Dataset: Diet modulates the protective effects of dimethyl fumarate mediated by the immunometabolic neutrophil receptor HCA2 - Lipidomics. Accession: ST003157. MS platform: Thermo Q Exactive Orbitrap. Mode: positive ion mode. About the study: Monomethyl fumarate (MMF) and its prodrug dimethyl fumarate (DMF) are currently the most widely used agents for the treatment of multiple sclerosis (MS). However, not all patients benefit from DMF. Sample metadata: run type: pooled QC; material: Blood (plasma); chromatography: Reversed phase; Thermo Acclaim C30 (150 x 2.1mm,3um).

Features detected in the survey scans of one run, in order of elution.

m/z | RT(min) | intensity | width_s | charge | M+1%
902.5860 | 12.58 | 1.0e7 | 17 | - | -
1646.2077 | 12.58 | 7.5e6 | 16 | 1 | 97
766.6111 | 12.58 | 7.5e6 | 26 | 1 | 56
850.5719 | 12.58 | 3.1e6 | 20 | 1 | 50
1187.9624 | 12.58 | 2.3e6 | 13 | 1 | 90
835.0983 | 12.58 | 1.4e6 | 13 | - | -
1240.4027 | 12.58 | 1.4e6 | 13 | 2 | 120
383.3151 | 12.58 | 1.2e6 | 13 | - | -
871.6700 | 12.58 | 8.9e5 | 16 | - | -
621.4497 | 12.58 | 8.1e5 | 13 | - | -
848.6512 | 12.64 | 9.0e6 | 23 | 1 | 60
919.5747 | 12.64 | 1.6e6 | 17 | - | -
970.5727 | 12.64 | 1.0e6 | 13 | - | -
628.5513 | 12.64 | 8.4e5 | 13 | - | -
1228.9055 | 12.64 | 7.0e5 | 17 | 2 | 83
704.5595 | 12.64 | 6.9e5 | 16 | - | -
807.6352 | 12.68 | 1.4e7 | 16 | 1 | 50
862.6299 | 12.68 | 9.3e6 | 19 | 1 | 54
870.6349 | 12.68 | 1.9e6 | 16 | - | -
884.6146 | 12.68 | 1.4e6 | 12 | 1 | 70
1596.1853 | 12.68 | 1.4e6 | 35 | - | -
875.6238 | 12.68 | 9.9e5 | 12 | - | -
1279.8226 | 12.68 | 7.4e5 | 26 | - | -
1478.8712 | 12.74 | 1.4e7 | 13 | 1 | 75
781.6212 | 12.74 | 8.6e6 | 13 | 1 | 44
794.6025 | 12.74 | 7.0e6 | 13 | - | -
1377.0892 | 12.74 | 6.9e6 | 13 | - | -
852.5708 | 12.74 | 3.1e6 | 12 | - | -
804.6276 | 12.74 | 2.6e6 | 20 | 1 | 51
934.6905 | 12.74 | 2.1e6 | 13 | - | -
1438.8770 | 12.74 | 1.4e6 | 13 | - | -
610.5407 | 12.79 | 1.4e7 | 14 | 1 | 48
820.6197 | 12.79 | 5.2e6 | 17 | 1 | 56
1623.2083 | 12.79 | 2.8e6 | 23 | - | -
716.5959 | 12.79 | 2.1e6 | 17 | - | -
1429.1205 | 12.85 | 1.3e7 | 17 | 1 | 89
728.5597 | 12.85 | 8.6e6 | 17 | 1 | 48
1572.1917 | 12.85 | 8.4e6 | 13 | 1 | 78
826.5715 | 12.85 | 5.7e6 | 32 | - | -
641.5119 | 12.85 | 4.2e6 | 17 | 1 | 41
1560.2301 | 12.85 | 4.1e6 | 13 | 1 | 96
1585.2129 | 12.85 | 3.2e6 | 17 | 2 | 97
1627.2378 | 12.85 | 3.1e6 | 20 | 1 | 45
1217.9129 | 12.85 | 3.0e6 | 32 | - | -
1191.8960 | 12.85 | 2.5e6 | 13 | 2 | 74
337.2730 | 12.85 | 2.0e6 | 17 | - | -
960.7077 | 12.85 | 1.6e6 | 10 | - | -
1583.2061 | 12.85 | 1.5e6 | 13 | 1 | 128
751.5273 | 12.85 | 1.4e6 | 30 | 1 | 42
847.6647 | 12.85 | 1.1e6 | 36 | - | -
1549.1952 | 12.85 | 1.1e6 | 20 | - | -
828.5783 | 12.85 | 1.0e6 | 32 | - | -
754.5744 | 12.91 | 1.3e7 | 17 | 1 | 60
1603.6881 | 12.91 | 1.1e7 | 17 | 1 | 59
1542.1830 | 12.91 | 8.3e6 | 14 | 1 | 98
2386.3177 | 12.91 | 8.2e6 | 10 | 2 | 191
2385.8178 | 12.91 | 6.8e6 | 14 | 1 | 229
850.6309 | 12.91 | 6.5e6 | 17 | 1 | 66
1992.0094 | 12.91 | 5.6e6 | 14 | 2 | 218
1516.1666 | 12.91 | 5.1e6 | 14 | 1 | 80
613.5558 | 12.91 | 4.9e6 | 14 | 1 | 50
1193.4119 | 12.91 | 4.6e6 | 17 | 2 | 172
1587.2171 | 12.91 | 4.6e6 | 17 | 2 | 172
1981.5195 | 12.91 | 4.2e6 | 10 | 2 | 135
2364.8417 | 12.91 | 4.0e6 | 10 | 1 | 72
1612.2243 | 12.91 | 3.7e6 | 17 | - | -
619.5295 | 12.91 | 2.9e6 | 14 | - | -
1243.3758 | 12.91 | 2.7e6 | 14 | 2 | 145
1514.1671 | 12.91 | 1.9e6 | 14 | - | -
1612.7253 | 12.91 | 1.9e6 | 20 | - | -
1983.5241 | 12.91 | 1.9e6 | 14 | - | -
2026.0005 | 12.91 | 1.8e6 | 14 | 2 | 160
2420.8179 | 12.91 | 1.7e6 | 14 | - | -
1514.6686 | 12.91 | 1.6e6 | 17 | - | -
1638.2320 | 12.91 | 1.4e6 | 36 | - | -
788.0235 | 12.91 | 1.3e6 | 20 | - | -
1999.0080 | 12.91 | 1.3e6 | 14 | - | -
1570.1910 | 12.91 | 1.3e6 | 17 | - | -
1564.1673 | 12.91 | 1.2e6 | 23 | - | -
826.6310 | 12.96 | 1.1e7 | 23 | 1 | 52
1601.2924 | 12.96 | 8.2e6 | 10 | - | -
2004.5367 | 12.96 | 8.1e6 | 14 | 1 | 64
2004.0350 | 12.96 | 7.1e6 | 14 | 1 | 99
2399.3322 | 12.96 | 5.1e6 | 14 | - | -
2398.8405 | 12.96 | 4.3e6 | 14 | - | -
1609.7354 | 12.96 | 3.5e6 | 13 | 2 | 241
799.6074 | 12.96 | 3.3e6 | 23 | 2 | 110
1632.2000 | 12.96 | 2.9e6 | 17 | 2 | 126
2389.8345 | 12.96 | 2.8e6 | 14 | - | -
1597.1956 | 12.96 | 1.9e6 | 32 | - | -
2410.8527 | 12.96 | 1.4e6 | 13 | - | -
1559.1859 | 12.96 | 1.1e6 | 14 | - | -
1641.7011 | 12.96 | 1.0e6 | 17 | - | -
1745.1384 | 13.02 | 3.8e6 | 20 | - | -
1616.2041 | 13.02 | 2.4e6 | 14 | 1 | 76
990.7033 | 13.02 | 2.2e6 | 13 | 1 | 57
2039.0281 | 13.02 | 2.2e6 | 17 | - | -
770.5706 | 13.02 | 2.1e6 | 13 | - | -
888.5393 | 13.02 | 1.6e6 | 23 | - | -
1638.6883 | 13.02 | 1.5e6 | 14 | - | -
2039.5275 | 13.02 | 1.4e6 | 17 | - | -
1643.7287 | 13.02 | 1.3e6 | 13 | 2 | 191
780.5908 | 13.02 | 1.0e6 | 29 | - | -
2455.8060 | 13.02 | 8.1e5 | 13 | - | -
1621.2617 | 13.08 | 1.1e7 | 16 | 1 | 99
1666.1953 | 13.08 | 6.2e6 | 19 | 1 | 106
1215.9310 | 13.08 | 4.4e6 | 16 | 2 | 133
1238.3975 | 13.08 | 3.3e6 | 16 | 2 | 114
811.1000 | 13.08 | 2.9e6 | 27 | 1 | 20
827.5740 | 13.08 | 2.4e6 | 32 | - | -
1666.6945 | 13.08 | 1.8e6 | 19 | 1 | 55
742.6098 | 13.08 | 1.7e6 | 19 | 1 | 50
1689.2445 | 13.08 | 1.5e6 | 13 | 1 | 82
822.1242 | 13.08 | 1.5e6 | 9 | - | -
1249.9258 | 13.08 | 1.3e6 | 13 | 2 | 182
1272.3890 | 13.08 | 1.1e6 | 23 | 2 | 181
1735.1908 | 13.08 | 1.1e6 | 9 | - | -
1641.2005 | 13.08 | 1.1e6 | 19 | - | -
1684.1834 | 13.08 | 9.8e5 | 13 | - | -
1247.3934 | 13.08 | 9.1e5 | 23 | - | -
1652.2511 | 13.08 | 8.2e5 | 23 | - | -
864.6481 | 13.13 | 9.0e6 | 23 | 1 | 60
895.5769 | 13.13 | 2.9e6 | 19 | 1 | 46
901.6379 | 13.13 | 1.5e6 | 19 | 1 | 63
946.5740 | 13.17 | 2.5e6 | 19 | 1 | 48
1479.1370 | 13.17 | 2.0e6 | 9 | 1 | 106
1014.5632 | 13.17 | 1.1e6 | 19 | 1 | 49
1218.4139 | 13.17 | 1.1e6 | 19 | - | -
868.5556 | 13.17 | 1.1e6 | 16 | 1 | 54
892.6045 | 13.17 | 1.1e6 | 23 | 1 | 43
886.6284 | 13.17 | 1.0e6 | 19 | 1 | 55
984.7069 | 13.17 | 8.0e5 | 13 | - | -
1082.5481 | 13.17 | 6.5e5 | 25 | - | -
818.6040 | 13.17 | 3.8e5 | 25 | - | -
735.6088 | 13.17 | 3.3e5 | 19 | - | -
1028.5796 | 13.17 | 2.8e5 | 25 | - | -
804.6315 | 13.24 | 2.5e6 | 19 | 1 | 50
686.5735 | 13.24 | 2.0e6 | 16 | 1 | 47
1482.9064 | 13.24 | 1.6e6 | 16 | 1 | 76
764.6418 | 13.24 | 1.5e6 | 13 | 1 | 55
1592.2460 | 13.24 | 1.3e6 | 13 | 1 | 105
782.6538 | 13.24 | 1.1e6 | 13 | 1 | 47
1499.9312 | 13.24 | 1.0e6 | 10 | 1 | 60
1189.7903 | 13.24 | 9.6e5 | 10 | 1 | 66
929.7336 | 13.24 | 8.7e5 | 14 | - | -
669.5453 | 13.24 | 8.7e5 | 13 | 1 | 43
1505.1527 | 13.24 | 8.7e5 | 10 | 1 | 101
1504.8858 | 13.24 | 8.4e5 | 16 | 1 | 71
1648.2141 | 13.24 | 8.1e5 | 19 | 1 | 102
1167.8112 | 13.24 | 7.9e5 | 14 | - | -
1455.1364 | 13.24 | 7.7e5 | 16 | 1 | 98
602.5872 | 13.24 | 7.2e5 | 13 | - | -
1230.4198 | 13.24 | 5.4e5 | 14 | - | -
803.6627 | 13.24 | 5.3e5 | 16 | - | -
663.5756 | 13.24 | 4.9e5 | 32 | 1 | 38
1676.2444 | 13.24 | 4.3e5 | 16 | - | -
884.5754 | 13.24 | 4.1e5 | 22 | - | -
651.5359 | 13.24 | 3.6e5 | 13 | - | -
717.5458 | 13.24 | 3.4e5 | 16 | - | -
936.5440 | 13.24 | 3.0e5 | 25 | - | -
898.6902 | 13.24 | 2.7e5 | 13 | - | -
730.5759 | 13.28 | 6.9e6 | 16 | 1 | 43
691.5285 | 13.28 | 3.0e6 | 19 | 1 | 42
589.5560 | 13.28 | 2.8e6 | 16 | 1 | 37
752.5582 | 13.28 | 1.3e6 | 12 | 1 | 42
1628.2527 | 13.28 | 1.1e6 | 14 | 1 | 73
1518.1848 | 13.28 | 7.6e5 | 14 | - | -
823.6047 | 13.28 | 7.6e5 | 16 | 2 | 76
848.6140 | 13.28 | 7.5e5 | 22 | - | -
774.5417 | 13.28 | 6.1e5 | 12 | - | -
1573.2700 | 13.28 | 6.1e5 | 10 | - | -
858.6005 | 13.28 | 3.9e5 | 18 | - | -
918.6191 | 13.28 | 3.7e5 | 22 | - | -
876.5715 | 13.28 | 3.3e5 | 42 | - | -
822.6362 | 13.35 | 1.0e7 | 19 | 1 | 53
860.6146 | 13.35 | 9.6e6 | 19 | 1 | 54
1398.1505 | 13.35 | 6.6e6 | 12 | 1 | 89
904.6022 | 13.35 | 5.3e6 | 19 | 1 | 58
778.5770 | 13.35 | 5.2e6 | 12 | 1 | 50
1424.1654 | 13.35 | 4.4e6 | 12 | 1 | 85
778.6191 | 13.35 | 3.7e6 | 16 | 1 | 53
698.2560 | 13.35 | 2.9e6 | 12 | 1 | 62
844.6190 | 13.35 | 2.4e6 | 19 | 1 | 58
738.6255 | 13.35 | 2.4e6 | 12 | 1 | 45
756.6366 | 13.35 | 2.0e6 | 12 | 1 | 46
875.6242 | 13.35 | 1.4e6 | 16 | 1 | 52
1395.1888 | 13.35 | 1.4e6 | 10 | 1 | 91
852.5891 | 13.35 | 1.3e6 | 19 | 1 | 47
832.5822 | 13.35 | 1.2e6 | 28 | - | -
814.5701 | 13.35 | 8.9e5 | 18 | 1 | 53
928.6025 | 13.35 | 8.9e5 | 19 | 1 | 68
800.5589 | 13.35 | 8.7e5 | 12 | 1 | 50
576.5718 | 13.35 | 8.1e5 | 10 | - | -
968.7116 | 13.35 | 7.4e5 | 10 | 1 | 61
760.6217 | 13.35 | 6.5e5 | 25 | 1 | 45
1449.1690 | 13.35 | 6.3e5 | 13 | 1 | 56
780.5540 | 13.35 | 6.1e5 | 70 | 1 | 61
894.5689 | 13.35 | 4.3e5 | 28 | - | -
772.5874 | 13.35 | 4.3e5 | 22 | 1 | 68
943.6134 | 13.35 | 4.0e5 | 18 | - | -
804.5532 | 13.35 | 3.9e5 | 25 | - | -
1421.2079 | 13.35 | 3.8e5 | 13 | - | -
1397.1333 | 13.35 | 3.5e5 | 13 | - | -
1109.5690 | 13.35 | 3.0e5 | 16 | - | -
1423.1448 | 13.35 | 2.8e5 | 13 | - | -
777.5413 | 13.35 | 2.7e5 | 16 | - | -
1011.6002 | 13.35 | 2.5e5 | 18 | - | -
570.5479 | 13.40 | 1.4e7 | 16 | 1 | 41
1198.0924 | 13.40 | 1.3e7 | 13 | 1 | 76
605.5852 | 13.40 | 6.7e6 | 13 | 1 | 40
798.6382 | 13.40 | 6.3e6 | 21 | 1 | 51
609.5344 | 13.40 | 3.6e6 | 13 | - | -
641.5124 | 13.40 | 2.8e6 | 18 | - | -
780.6287 | 13.40 | 2.1e6 | 18 | 1 | 41
820.6200 | 13.40 | 1.8e6 | 18 | 1 | 51
626.5144 | 13.40 | 1.8e6 | 13 | - | -
569.5416 | 13.40 | 9.9e5 | 13 | - | -
837.6839 | 13.40 | 8.7e5 | 18 | - | -
346.3333 | 13.40 | 7.5e5 | 13 | - | -
299.2580 | 13.40 | 7.3e5 | 13 | - | -
790.5344 | 13.40 | 6.7e5 | 14 | 1 | 48
678.5287 | 13.40 | 5.8e5 | 13 | - | -
900.6850 | 13.40 | 4.7e5 | 18 | 1 | 56
807.5755 | 13.40 | 4.2e5 | 48 | - | -
615.4970 | 13.40 | 3.3e5 | 32 | - | -
633.5840 | 13.40 | 2.9e5 | 12 | - | -
746.5715 | 13.44 | 6.3e6 | 15 | 1 | 46
667.5285 | 13.44 | 4.0e6 | 21 | 1 | 40
605.5515 | 13.44 | 3.0e6 | 15 | 1 | 43
768.5536 | 13.44 | 1.3e6 | 15 | 1 | 44
890.6651 | 13.44 | 1.3e6 | 20 | 1 | 59
662.5737 | 13.44 | 9.0e5 | 30 | - | -
603.4972 | 13.44 | 8.7e5 | 11 | 1 | 39
858.5240 | 13.44 | 3.2e5 | 14 | - | -
1534.1799 | 13.44 | 2.9e5 | 19 | - | -
912.6473 | 13.44 | 2.8e5 | 14 | - | -
824.6523 | 13.50 | 6.4e6 | 25 | 1 | 53
1470.9078 | 13.50 | 8.5e5 | 13 | 1 | 94
641.5881 | 13.50 | 7.4e5 | 15 | 1 | 47
1492.8888 | 13.50 | 6.0e5 | 13 | 1 | 70
627.5369 | 13.50 | 4.9e5 | 37 | - | -
1487.9353 | 13.50 | 4.4e5 | 13 | - | -
1458.9083 | 13.50 | 3.8e5 | 13 | 1 | 86
1475.9337 | 13.50 | 2.8e5 | 11 | 1 | 57
790.6573 | 13.54 | 1.7e6 | 12 | 1 | 52
808.6694 | 13.54 | 1.7e6 | 12 | 1 | 50
942.6969 | 13.54 | 1.6e6 | 13 | 1 | 64
628.6043 | 13.54 | 1.2e6 | 15 | 1 | 43
1496.9239 | 13.54 | 4.8e5 | 12 | 1 | 72
792.5916 | 13.54 | 4.4e5 | 11 | 1 | 55
1337.8697 | 13.54 | 4.2e5 | 13 | 1 | 87
1359.8531 | 13.54 | 3.1e5 | 18 | 1 | 92
1518.9063 | 13.54 | 2.8e5 | 12 | 1 | 77
1618.2570 | 13.54 | 2.6e5 | 10 | - | -
830.6489 | 13.59 | 5.7e6 | 15 | 1 | 55
872.6536 | 13.62 | 2.2e6 | 20 | 1 | 52
629.5131 | 13.62 | 9.2e5 | 15 | 1 | 41
548.5050 | 13.62 | 5.0e5 | 12 | 1 | 36
894.6389 | 13.62 | 3.3e5 | 17 | 1 | 52
553.4605 | 13.62 | 2.8e5 | 12 | 1 | 46
765.5620 | 13.65 | 8.4e5 | 12 | 1 | 78
1108.5677 | 13.65 | 4.7e5 | 17 | - | -
619.4922 | 13.65 | 3.1e5 | 14 | 1 | 43
806.6088 | 13.65 | 2.5e5 | 17 | - | -
972.5913 | 13.70 | 1.0e6 | 20 | 1 | 52
810.6386 | 13.70 | 9.8e5 | 20 | - | -
921.5935 | 13.70 | 8.8e5 | 20 | 1 | 49
1040.5797 | 13.70 | 5.4e5 | 20 | 1 | 55
990.7471 | 13.70 | 4.7e5 | 10 | 1 | 59
1012.7288 | 13.70 | 3.1e5 | 10 | 1 | 47
815.7173 | 13.70 | 2.9e5 | 17 | 1 | 31
565.5678 | 13.74 | 2.7e6 | 12 | 1 | 37
587.5497 | 13.74 | 1.4e6 | 12 | 1 | 44
665.5884 | 13.74 | 1.0e6 | 15 | 1 | 51
852.6480 | 13.74 | 8.6e5 | 17 | 1 | 48
761.6550 | 13.74 | 6.8e5 | 15 | 1 | 42
881.6399 | 13.74 | 4.3e5 | 15 | 1 | 58
886.5938 | 13.74 | 3.7e5 | 17 | 1 | 59
796.5868 | 13.74 | 3.6e5 | 15 | 1 | 59
864.6116 | 13.74 | 3.5e5 | 15 | 1 | 62
718.5759 | 13.74 | 3.3e5 | 25 | 1 | 52
1650.2397 | 13.74 | 3.1e5 | 17 | 1 | 92
826.6315 | 13.78 | 2.7e6 | 18 | 1 | 52
730.6126 | 13.78 | 2.7e5 | 43 | 1 | 73
846.6379 | 13.82 | 7.6e6 | 18 | 1 | 52
831.6954 | 13.82 | 3.1e6 | 16 | 1 | 52
639.5723 | 13.82 | 8.3e5 | 16 | 1 | 48
853.6818 | 13.82 | 7.8e5 | 16 | 1 | 49
855.6240 | 13.82 | 6.1e5 | 13 | 1 | 48
782.6560 | 13.82 | 3.8e5 | 11 | 1 | 43
848.6134 | 13.82 | 3.4e5 | 18 | - | -
882.5606 | 13.82 | 2.8e5 | 15 | 1 | 58
821.6515 | 13.88 | 1.1e7 | 15 | 1 | 48
868.6206 | 13.88 | 1.4e6 | 18 | 1 | 51
889.6406 | 13.88 | 1.4e6 | 18 | 1 | 47
756.5919 | 13.88 | 5.8e5 | 15 | 1 | 61
860.5783 | 13.88 | 4.7e5 | 13 | 1 | 46
957.6278 | 13.88 | 4.6e5 | 18 | 1 | 49
764.6422 | 13.88 | 4.3e5 | 13 | 1 | 47
1168.2622 | 13.88 | 3.1e5 | 10 | 2 | 97
806.6426 | 13.88 | 2.5e5 | 15 | - | -
615.5717 | 13.88 | 2.5e5 | 13 | - | -
1492.8890 | 13.92 | 8.4e6 | 15 | 1 | 82
1487.9346 | 13.92 | 7.1e6 | 15 | 1 | 83
1514.8697 | 13.92 | 1.4e6 | 13 | 1 | 97
768.9307 | 13.92 | 1.1e6 | 13 | 2 | 99
835.6672 | 13.92 | 7.5e5 | 29 | - | -
1515.3729 | 13.92 | 6.3e5 | 10 | 2 | 220
1582.8593 | 13.92 | 6.2e5 | 15 | 1 | 104
964.7310 | 13.92 | 6.0e5 | 13 | 1 | 58
1504.3807 | 13.92 | 5.3e5 | 10 | 1 | 42
1452.8950 | 13.92 | 4.8e5 | 13 | 1 | 71
986.7160 | 13.92 | 4.4e5 | 13 | 1 | 46
1504.8813 | 13.92 | 4.0e5 | 10 | - | -
1599.8490 | 13.92 | 2.9e5 | 16 | 1 | 66
1025.6158 | 13.92 | 2.9e5 | 18 | 1 | 45
612.5937 | 13.92 | 2.7e5 | 10 | - | -
641.5128 | 13.96 | 1.5e6 | 16 | 1 | 42
682.6358 | 13.96 | 1.5e6 | 13 | 1 | 50
844.6883 | 13.96 | 1.4e6 | 13 | 1 | 51
634.5756 | 13.96 | 3.2e5 | 10 | 1 | 40
664.6248 | 13.96 | 2.8e5 | 10 | 1 | 53
918.6953 | 13.96 | 2.8e5 | 13 | 1 | 79
691.5303 | 14.00 | 5.1e5 | 13 | 1 | 51
649.5181 | 14.00 | 3.7e5 | 13 | - | -
756.6277 | 14.00 | 2.7e5 | 55 | 1 | 47
944.7138 | 14.00 | 2.5e5 | 16 | 1 | 68
780.5928 | 14.04 | 3.5e6 | 13 | 1 | 47
776.6188 | 14.04 | 3.0e6 | 20 | 1 | 51
805.6810 | 14.04 | 1.6e6 | 16 | 1 | 46
830.6074 | 14.04 | 1.2e6 | 13 | 1 | 46
1010.7237 | 14.04 | 8.9e5 | 13 | 1 | 69
627.5361 | 14.04 | 7.2e5 | 16 | 1 | 49
629.5134 | 14.04 | 6.2e5 | 13 | 1 | 44
645.5466 | 14.04 | 5.5e5 | 16 | 1 | 45
798.6011 | 14.04 | 4.7e5 | 23 | 1 | 57
896.6519 | 14.04 | 4.3e5 | 23 | 1 | 58
591.5723 | 14.04 | 4.1e5 | 18 | 1 | 40
655.5290 | 14.04 | 3.5e5 | 18 | 1 | 47
667.5288 | 14.09 | 8.2e6 | 13 | 1 | 46
693.5445 | 14.09 | 3.9e6 | 13 | 1 | 46
874.6698 | 14.09 | 2.3e6 | 23 | 1 | 56
662.5737 | 14.09 | 1.7e6 | 16 | 1 | 47
829.6809 | 14.09 | 1.1e6 | 16 | 1 | 52
688.5893 | 14.09 | 8.6e5 | 13 | 1 | 52
802.5764 | 14.09 | 6.5e5 | 16 | 1 | 51
671.5627 | 14.09 | 6.0e5 | 13 | 1 | 54
683.5025 | 14.09 | 5.9e5 | 16 | 1 | 38
824.5585 | 14.09 | 4.7e5 | 16 | 1 | 51
709.5186 | 14.09 | 3.4e5 | 11 | 1 | 56
653.5522 | 14.09 | 3.0e5 | 13 | 1 | 44
773.6557 | 14.14 | 1.1e7 | 22 | 1 | 49
824.6541 | 14.14 | 8.1e6 | 20 | 1 | 49
795.6378 | 14.14 | 2.4e6 | 21 | 1 | 41
656.6204 | 14.14 | 1.0e6 | 15 | 1 | 41
754.5769 | 14.14 | 8.8e5 | 13 | 1 | 50
768.5923 | 14.14 | 7.6e5 | 16 | 1 | 44
786.6381 | 14.14 | 3.8e5 | 15 | 1 | 48
638.6095 | 14.14 | 2.9e5 | 10 | - | -
798.6390 | 14.18 | 2.1e6 | 19 | 1 | 32
809.6794 | 14.18 | 2.6e5 | 19 | 1 | 65
864.6495 | 14.22 | 2.6e6 | 16 | 1 | 58
506.5305 | 14.22 | 8.4e5 | 15 | 1 | 40
840.6489 | 14.26 | 1.3e7 | 21 | 1 | 54
804.5917 | 14.26 | 6.8e6 | 13 | 1 | 54
824.6158 | 14.26 | 4.3e6 | 16 | 1 | 48
862.6310 | 14.26 | 1.8e6 | 13 | 1 | 65
826.5721 | 14.26 | 1.4e6 | 22 | 1 | 57
772.6225 | 14.26 | 1.4e6 | 42 | - | -
892.6028 | 14.26 | 1.2e6 | 19 | 1 | 53
848.5586 | 14.26 | 1.0e6 | 11 | 1 | 55
825.6866 | 14.26 | 9.1e5 | 18 | 1 | 63
1294.3669 | 14.26 | 8.4e5 | 11 | 1 | 125
930.6190 | 14.26 | 4.9e5 | 16 | 1 | 71
916.5431 | 14.26 | 4.6e5 | 13 | 1 | 56
984.5314 | 14.26 | 3.6e5 | 13 | 1 | 59
886.6316 | 14.26 | 3.3e5 | 16 | 1 | 64
960.5907 | 14.26 | 3.0e5 | 21 | 1 | 56
1171.7820 | 14.26 | 3.0e5 | 13 | 1 | 66
847.6697 | 14.26 | 2.6e5 | 8 | - | -
848.6529 | 14.30 | 1.1e7 | 18 | 1 | 54
866.6636 | 14.30 | 7.2e6 | 18 | 1 | 57
870.6355 | 14.30 | 1.9e6 | 13 | 1 | 50
888.6463 | 14.30 | 1.0e6 | 13 | - | -
862.5930 | 14.30 | 6.0e5 | 13 | 1 | 42
840.6141 | 14.30 | 5.9e5 | 18 | - | -
878.6606 | 14.30 | 3.4e5 | 21 | 1 | 58
956.6341 | 14.30 | 3.3e5 | 15 | - | -
938.6231 | 14.30 | 2.7e5 | 22 | 1 | 74
818.6464 | 14.34 | 2.1e6 | 16 | 1 | 54
884.5752 | 14.34 | 5.4e5 | 13 | 1 | 45
705.5640 | 14.34 | 3.6e5 | 20 | - | -
857.6386 | 14.36 | 5.5e5 | 16 | 1 | 50
968.7104 | 14.36 | 3.3e5 | 11 | 1 | 63
1203.8073 | 14.36 | 3.1e5 | 11 | 1 | 84
616.6027 | 14.36 | 2.9e5 | 11 | 1 | 43
666.6396 | 14.40 | 1.9e6 | 15 | 1 | 44
828.6928 | 14.40 | 1.8e6 | 15 | 1 | 57
778.6563 | 14.40 | 6.7e5 | 14 | 1 | 51
936.7049 | 14.40 | 6.6e5 | 15 | 1 | 51
